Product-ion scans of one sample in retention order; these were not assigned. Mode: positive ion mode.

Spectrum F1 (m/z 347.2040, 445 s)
m/z 114.964; I 862
m/z 124.042; I 793
m/z 124.093; I 1000
m/z 161.101; I 983
m/z 197.100; I 811
m/z 244.224; I 948
m/z 250.129; I 827
m/z 252.311; I 811
m/z 257.045; I 793
m/z 274.158; I 793

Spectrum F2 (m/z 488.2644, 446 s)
m/z 161.057; I 119
m/z 164.110; I 119
m/z 278.225; I 100
m/z 334.280; I 324
m/z 370.251; I 1000
m/z 371.256; I 214
m/z 372.249; I 278
m/z 452.253; I 844
m/z 453.264; I 307
m/z 454.251; I 278

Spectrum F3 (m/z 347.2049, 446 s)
m/z 138.987; I 680
m/z 147.083; I 764
m/z 165.085; I 680
m/z 246.237; I 667
m/z 287.237; I 847
m/z 302.219; I 639
m/z 304.228; I 1000
m/z 345.152; I 680
m/z 345.176; I 945
m/z 345.239; I 653

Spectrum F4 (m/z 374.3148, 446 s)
m/z 104.060; I 190
m/z 121.065; I 1000
m/z 122.071; I 533
m/z 138.090; I 834
m/z 167.031; I 194
m/z 187.023; I 202
m/z 220.204; I 265
m/z 234.155; I 202
m/z 356.140; I 312
m/z 372.285; I 202

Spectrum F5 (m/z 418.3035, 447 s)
m/z 121.102; I 398
m/z 137.997; I 476
m/z 138.036; I 437
m/z 159.123; I 461
m/z 166.081; I 640
m/z 206.124; I 461
m/z 289.964; I 406
m/z 348.193; I 1000
m/z 349.216; I 445
m/z 377.188; I 414

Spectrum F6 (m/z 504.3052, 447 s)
m/z 116.068; I 97
m/z 143.055; I 110
m/z 179.102; I 97
m/z 356.785; I 108
m/z 372.204; I 97
m/z 386.197; I 127
m/z 444.272; I 1000
m/z 445.279; I 143
m/z 501.372; I 97
m/z 502.352; I 124

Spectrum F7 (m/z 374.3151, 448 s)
m/z 121.064; I 789
m/z 138.092; I 1000
m/z 145.104; I 275
m/z 152.147; I 263
m/z 177.116; I 263
m/z 192.102; I 275
m/z 218.031; I 275
m/z 221.026; I 292
m/z 353.086; I 286
m/z 372.253; I 310

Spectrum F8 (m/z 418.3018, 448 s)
m/z 149.027; I 625
m/z 161.046; I 612
m/z 239.054; I 588
m/z 288.072; I 537
m/z 341.179; I 525
m/z 348.196; I 600
m/z 357.232; I 612
m/z 374.242; I 625
m/z 397.305; I 625
m/z 416.279; I 1000

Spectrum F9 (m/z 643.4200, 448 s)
m/z 235.203; I 103
m/z 265.156; I 94
m/z 331.236; I 148
m/z 341.180; I 1000
m/z 342.180; I 303
m/z 361.207; I 122
m/z 405.932; I 112
m/z 555.375; I 99
m/z 626.382; I 101
m/z 641.379; I 98

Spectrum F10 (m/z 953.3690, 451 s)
m/z 297.183; I 320
m/z 426.190; I 464
m/z 439.196; I 666
m/z 471.181; I 914
m/z 472.179; I 479
m/z 504.154; I 379
m/z 505.159; I 651
m/z 506.160; I 1000
m/z 507.153; I 299
m/z 537.144; I 382

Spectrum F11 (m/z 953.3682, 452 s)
m/z 297.180; I 260
m/z 426.197; I 266
m/z 439.201; I 690
m/z 453.160; I 541
m/z 471.177; I 600
m/z 472.182; I 316
m/z 474.180; I 246
m/z 505.160; I 1000
m/z 506.164; I 436
m/z 507.161; I 316

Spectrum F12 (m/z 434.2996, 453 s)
m/z 127.031; I 368
m/z 135.086; I 408
m/z 149.023; I 605
m/z 195.106; I 375
m/z 303.198; I 1000
m/z 374.266; I 750
m/z 394.715; I 381
m/z 427.208; I 559
m/z 427.712; I 467
m/z 432.278; I 737

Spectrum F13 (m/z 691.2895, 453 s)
m/z 367.277; I 454
m/z 518.223; I 566
m/z 529.216; I 490
m/z 557.213; I 663
m/z 601.238; I 520
m/z 617.244; I 1000
m/z 645.232; I 449
m/z 661.265; I 806
m/z 662.242; I 566
m/z 689.273; I 669

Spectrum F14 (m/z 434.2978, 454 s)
m/z 144.102; I 315
m/z 249.149; I 310
m/z 300.244; I 301
m/z 331.059; I 259
m/z 346.241; I 259
m/z 374.270; I 773
m/z 417.200; I 306
m/z 425.198; I 264
m/z 426.192; I 278
m/z 432.273; I 1000

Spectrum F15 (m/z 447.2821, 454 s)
m/z 173.081; I 1000
m/z 177.090; I 912
m/z 195.119; I 912
m/z 199.085; I 824
m/z 212.157; I 947
m/z 260.225; I 859
m/z 299.241; I 947
m/z 334.183; I 982
m/z 411.127; I 895
m/z 445.228; I 824

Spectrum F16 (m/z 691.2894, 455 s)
m/z 517.226; I 662
m/z 518.226; I 464
m/z 557.212; I 435
m/z 577.234; I 469
m/z 616.219; I 459
m/z 617.241; I 1000
m/z 645.230; I 444
m/z 646.241; I 411
m/z 661.268; I 715
m/z 662.263; I 662

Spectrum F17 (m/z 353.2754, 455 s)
m/z 97.104; I 102
m/z 105.078; I 105
m/z 133.100; I 118
m/z 267.161; I 141
m/z 273.184; I 219
m/z 285.176; I 298
m/z 286.189; I 119
m/z 303.180; I 112
m/z 333.253; I 102
m/z 351.248; I 1000

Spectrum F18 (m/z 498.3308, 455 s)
m/z 181.121; I 182
m/z 229.217; I 132
m/z 267.135; I 136
m/z 267.200; I 123
m/z 273.182; I 1000
m/z 274.183; I 430
m/z 303.223; I 136
m/z 385.228; I 144
m/z 439.292; I 169
m/z 496.373; I 136

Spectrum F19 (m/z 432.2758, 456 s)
m/z 119.086; I 155
m/z 138.039; I 244
m/z 144.100; I 288
m/z 215.187; I 258
m/z 303.196; I 1000
m/z 304.198; I 232
m/z 374.268; I 840
m/z 375.267; I 162
m/z 379.351; I 165

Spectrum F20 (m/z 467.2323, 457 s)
m/z 138.039; I 956
m/z 151.046; I 611
m/z 165.059; I 838
m/z 204.085; I 784
m/z 232.120; I 838
m/z 247.138; I 1000
m/z 248.141; I 703
m/z 278.102; I 649
m/z 326.107; I 930
m/z 328.097; I 643

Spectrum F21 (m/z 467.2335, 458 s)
m/z 125.029; I 397
m/z 138.038; I 1000
m/z 165.059; I 808
m/z 218.100; I 435
m/z 232.115; I 384
m/z 246.130; I 588
m/z 247.141; I 521
m/z 248.140; I 360
m/z 278.105; I 498
m/z 326.109; I 775

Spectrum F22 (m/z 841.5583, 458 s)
m/z 432.265; I 1000
m/z 433.269; I 273
m/z 434.265; I 389
m/z 435.267; I 99

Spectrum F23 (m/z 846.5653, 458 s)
m/z 163.120; I 47
m/z 353.112; I 50
m/z 375.253; I 61
m/z 432.265; I 817
m/z 433.268; I 493
m/z 434.265; I 1000
m/z 435.267; I 336
m/z 774.371; I 59
m/z 793.408; I 48
m/z 843.489; I 52

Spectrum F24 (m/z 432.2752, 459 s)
m/z 151.047; I 792
m/z 164.054; I 819
m/z 219.104; I 805
m/z 220.115; I 1000
m/z 295.110; I 792
m/z 311.280; I 959
m/z 313.254; I 903
m/z 365.157; I 805
m/z 429.319; I 861
m/z 430.312; I 792

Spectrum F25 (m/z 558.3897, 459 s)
m/z 150.130; I 616
m/z 173.091; I 667
m/z 232.160; I 962
m/z 288.925; I 795
m/z 385.290; I 590
m/z 410.257; I 962
m/z 442.289; I 1000
m/z 527.199; I 654
m/z 537.305; I 641
m/z 556.153; I 603

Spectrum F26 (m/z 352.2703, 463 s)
m/z 207.048; I 797
m/z 228.096; I 1000
m/z 270.017; I 881
m/z 284.113; I 847
m/z 292.235; I 814
m/z 304.002; I 898
m/z 306.125; I 780
m/z 321.201; I 797
m/z 348.164; I 966
m/z 350.177; I 1000

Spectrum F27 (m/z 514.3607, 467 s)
m/z 138.036; I 703
m/z 232.122; I 390
m/z 259.112; I 318
m/z 278.105; I 461
m/z 373.080; I 343
m/z 376.276; I 318
m/z 454.328; I 600
m/z 455.336; I 385
m/z 511.195; I 1000
m/z 512.202; I 564

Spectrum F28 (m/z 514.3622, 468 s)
m/z 125.030; I 273
m/z 138.035; I 333
m/z 151.044; I 293
m/z 152.052; I 270
m/z 218.104; I 217
m/z 246.131; I 313
m/z 247.133; I 367
m/z 278.217; I 250
m/z 511.193; I 1000
m/z 512.197; I 670

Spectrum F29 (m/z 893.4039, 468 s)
m/z 195.099; I 92
m/z 253.074; I 107
m/z 278.108; I 98
m/z 285.137; I 97
m/z 304.256; I 93
m/z 321.172; I 98
m/z 381.228; I 90
m/z 490.314; I 1000
m/z 490.416; I 104
m/z 491.323; I 250

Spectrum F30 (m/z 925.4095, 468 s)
m/z 441.214; I 43
m/z 490.313; I 105
m/z 505.159; I 74
m/z 507.173; I 55
m/z 508.174; I 44
m/z 922.003; I 93
m/z 923.012; I 52
m/z 923.395; I 1000

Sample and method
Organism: Cyanobacteria
MS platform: maXis
Preparation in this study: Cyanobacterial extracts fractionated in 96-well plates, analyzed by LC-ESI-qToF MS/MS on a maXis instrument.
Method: LC-ESI-qToF MS/MS, maXis
Dataset: Cyanobacteria
MassIVE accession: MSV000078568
